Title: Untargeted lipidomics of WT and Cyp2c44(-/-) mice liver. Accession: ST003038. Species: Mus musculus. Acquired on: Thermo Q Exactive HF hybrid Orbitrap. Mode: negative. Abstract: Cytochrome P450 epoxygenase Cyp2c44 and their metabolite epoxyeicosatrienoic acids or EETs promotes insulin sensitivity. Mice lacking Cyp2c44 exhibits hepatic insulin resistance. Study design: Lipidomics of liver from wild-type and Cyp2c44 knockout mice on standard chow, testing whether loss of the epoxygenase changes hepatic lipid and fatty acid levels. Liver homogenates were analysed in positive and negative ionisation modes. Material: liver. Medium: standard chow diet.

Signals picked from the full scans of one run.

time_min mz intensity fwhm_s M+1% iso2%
5.75 248.9608 1.5e5 9 - -
5.75 274.1015 1.4e5 24 - -
5.75 399.2034 1.4e5 9 - -
5.75 457.2083 1.4e5 8 - -
5.75 463.2199 1.4e5 5 - -
5.75 389.2194 1.4e5 7 - -
5.75 715.4997 1.4e5 5 - -
5.75 355.1770 1.4e5 7 - -
5.75 709.4895 1.4e5 7 - -
5.75 341.2337 1.4e5 8 - -
5.75 363.1674 1.4e5 8 - -
5.75 521.2606 1.3e5 6 - -
5.75 415.1620 1.3e5 7 - -
5.75 657.4933 1.3e5 7 - -
5.75 369.1564 1.3e5 6 - -
5.75 353.2708 1.3e5 8 - -
5.75 978.5218 1.3e5 44 - -
5.75 327.1822 1.3e5 12 - -
5.75 753.5160 1.3e5 14 - -
5.75 359.2078 1.2e5 9 - -
5.75 437.3280 1.2e5 21 - -
5.77 580.3265 5.0e5 6 - -
5.77 439.3800 4.9e5 7 - -
5.77 634.3904 3.8e5 3 - -
5.77 443.3023 3.0e5 5 - -
5.77 520.3042 2.4e5 7 - -
5.77 713.4843 1.3e5 7 - -
5.77 291.1455 1.2e5 14 - -
5.77 874.4716 1.0e5 35 - -
5.77 233.1034 1.0e5 14 - -
5.79 389.2470 9.5e5 5 - -
5.79 685.3564 1.6e5 5 - -
5.79 692.4129 1.5e5 10 - -
5.80 426.3023 3.5e5 5 - -
5.82 667.3080 4.4e5 7 26 -
5.82 578.3438 2.0e5 5 - -
5.82 544.3189 1.8e5 5 - -
5.82 592.3256 1.4e5 9 - -
5.84 602.3483 6.9e5 6 - -
5.84 683.3409 2.1e5 5 - -
5.84 511.3054 2.1e5 5 - -
5.84 906.5375 1.0e5 5 - -
5.86 785.4104 1.1e6 6 41 -
5.86 312.2553 5.4e5 5 - -
5.86 604.3260 2.7e5 8 - -
5.86 638.3684 1.4e5 6 - -
5.88 423.3488 1.1e6 6 28 -
5.88 704.4145 4.1e5 5 - -
5.88 680.4168 2.5e5 5 - -
5.88 688.3838 1.6e5 3 - -
5.88 620.3573 1.5e5 7 - -
5.88 303.2337 1.3e5 17 - -
5.88 225.1135 1.1e5 46 - -
5.88 547.3790 9.2e4 9 - -
5.90 493.3905 9.8e5 6 32 -
5.90 608.3206 8.9e5 8 32 -
5.90 654.3599 7.0e5 3 49 -
5.90 473.2833 5.2e5 6 - -
5.90 696.3735 4.3e5 6 - -
5.90 465.3590 4.2e5 6 - -
5.90 614.3461 4.0e5 6 - -
5.90 444.3127 3.8e5 5 - -
5.90 411.3122 3.7e5 8 - -
5.90 422.1413 3.6e5 6 40 -
5.90 503.3518 3.5e5 10 36 -
5.90 265.1483 3.4e5 6 - -
5.90 715.3681 3.4e5 7 38 -
5.90 407.2809 2.5e5 5 - -
5.90 660.4259 2.5e5 3 - -
5.90 600.3872 2.2e5 5 - -
5.90 365.1376 1.8e5 8 - -
5.90 710.3894 1.7e5 5 - -
5.90 529.3679 1.6e5 8 - -
5.90 409.1641 1.5e5 12 - -
5.90 427.3799 1.5e5 7 - -
5.90 626.3303 1.5e5 6 - -
5.90 351.1221 1.4e5 7 - -
5.90 215.1290 1.3e5 48 - -
5.90 323.0910 1.3e5 5 - -
5.90 257.0671 1.2e5 12 - -
5.90 259.1552 1.2e5 32 - -
5.90 271.1555 1.0e5 24 - -
5.90 357.2292 1.0e5 12 - -
5.90 469.2812 1.0e5 8 - -
5.90 585.4741 1.0e5 8 - -
5.92 415.2711 8.7e5 5 - -
5.92 382.2969 8.2e5 5 - -
5.92 439.3436 6.2e5 7 - -
5.92 462.2997 5.2e5 6 - -
5.92 792.4682 4.0e5 7 41 -
5.92 580.3624 3.8e5 7 45 -
5.92 397.2601 3.7e5 5 - -
5.92 412.1120 3.1e5 8 - -
5.92 604.3619 2.7e5 6 - -
5.92 530.3704 2.6e5 9 - -
5.92 323.2237 2.0e5 5 - -
5.92 248.9607 2.0e5 10 - -
5.92 897.4945 1.5e5 7 - -
5.92 653.4271 1.5e5 14 - -
5.92 513.3812 1.5e5 8 - -
5.92 587.4094 1.4e5 13 - -
5.92 229.1447 1.4e5 48 - -
5.92 556.3897 1.2e5 21 - -
5.92 473.3402 1.1e5 18 - -
5.92 517.3681 1.0e5 9 - -
5.92 545.3626 1.0e5 9 - -
5.94 347.2599 5.1e5 5 - -
5.94 757.4148 3.8e5 8 42 -
5.94 628.3624 2.8e5 8 - -
5.96 622.3355 3.9e5 14 - -
5.96 716.4148 3.8e5 6 - -
5.96 770.4625 3.4e5 4 - -
5.96 550.3159 1.8e5 5 - -
5.98 333.2210 4.7e5 6 - -
5.98 463.3066 2.1e5 7 - -
5.98 946.5324 1.7e5 17 - -
5.98 668.3787 1.6e5 13 - -
5.98 241.1448 9.9e4 17 - -
5.98 471.2969 9.0e4 8 - -
6.00 387.2760 7.2e5 6 - -
6.00 559.3213 6.6e5 5 - -
6.00 343.2497 4.2e5 6 - -
6.00 654.3692 3.9e5 6 - -
6.00 465.3954 3.7e5 9 34 -
6.00 367.3224 3.3e5 7 - -
6.00 463.2907 1.7e5 6 - -
6.00 656.3671 1.5e5 8 - -
6.00 231.1240 1.3e5 71 - -
6.00 369.3381 1.2e5 5 - -
6.00 483.3335 9.8e4 7 - -
6.00 844.5000 9.7e4 6 - -
6.00 223.1343 9.2e4 8 - -
6.00 257.1761 8.4e4 5 - -
6.02 338.2710 7.5e5 5 - -
6.02 464.3148 5.7e5 6 - -
6.02 686.3815 2.6e5 5 - -
6.02 736.4054 2.2e5 6 - -
6.02 353.3068 1.3e5 6 - -
6.02 915.5465 1.0e5 8 - -
6.04 704.4148 7.9e5 8 40 13
6.04 603.3546 4.7e5 5 - -
6.05 694.4303 8.4e5 7 39 -
6.07 472.3649 4.2e5 4 - -
6.07 741.3827 2.1e5 4 - -
6.09 315.2338 7.9e5 4 - -
6.09 415.2713 7.3e5 5 - -
6.09 397.3326 7.3e5 15 29 -
6.09 618.3432 5.6e5 8 - -
6.09 492.3103 3.6e5 7 - -
6.09 299.2236 2.4e5 6 - -
6.09 626.4703 2.3e5 3 - -
6.11 299.2597 1.0e6 9 25 -
6.11 636.3505 1.0e6 5 39 -
6.11 730.4308 7.2e5 4 - -
6.11 826.4892 7.1e5 13 54 -
6.11 644.4113 6.2e5 3 - -
6.11 479.3749 5.8e5 9 42 -
6.11 739.3691 5.2e5 4 - -
6.11 643.4763 4.7e5 8 - -
6.11 607.4581 4.7e5 10 - -
6.11 623.4529 4.6e5 10 - -
6.11 583.4221 4.4e5 9 - -
6.11 413.2914 4.3e5 7 - -
6.11 726.3944 4.3e5 5 - -
6.11 369.2651 3.8e5 9 - -
6.11 683.5101 3.7e5 9 - -
6.11 638.4720 3.6e5 8 - -
6.11 527.3965 3.6e5 10 - -
6.11 435.3484 3.5e5 8 - -
6.11 495.3706 3.3e5 9 - -
6.11 697.4897 3.2e5 9 - -
6.11 343.1768 3.1e5 9 - -
6.11 445.2085 3.1e5 8 - -
6.11 415.1984 3.0e5 9 - -
6.11 595.4220 3.0e5 8 - -
6.11 429.2862 2.9e5 8 - -
6.11 555.3903 2.9e5 8 - -
6.11 918.4985 2.9e5 12 - -
6.11 485.3857 2.9e5 8 - -
6.11 859.4813 2.9e5 12 - -
6.11 467.3379 2.8e5 8 - -
6.11 383.2809 2.7e5 10 - -
6.11 459.2244 2.6e5 10 - -
6.11 521.3864 2.6e5 9 - -
6.11 723.5416 2.6e5 9 - -
6.11 699.5049 2.5e5 9 - -
6.11 612.4577 2.5e5 10 - -
6.11 217.0719 2.2e5 10 - -
6.11 635.4533 2.2e5 10 - -
6.11 415.2347 2.2e5 10 - -
6.11 511.3644 2.2e5 9 - -
6.11 269.1031 2.1e5 9 - -
6.11 571.4580 2.0e5 10 - -
6.11 443.1927 1.8e5 9 - -
6.11 723.5061 1.6e5 12 - -
6.13 677.4550 1.1e6 4 51 -
6.13 265.1481 1.0e6 7 - -
6.13 514.1664 9.2e5 4 43 -
6.13 317.1251 7.9e5 11 - -
6.13 493.3906 6.4e5 9 - -
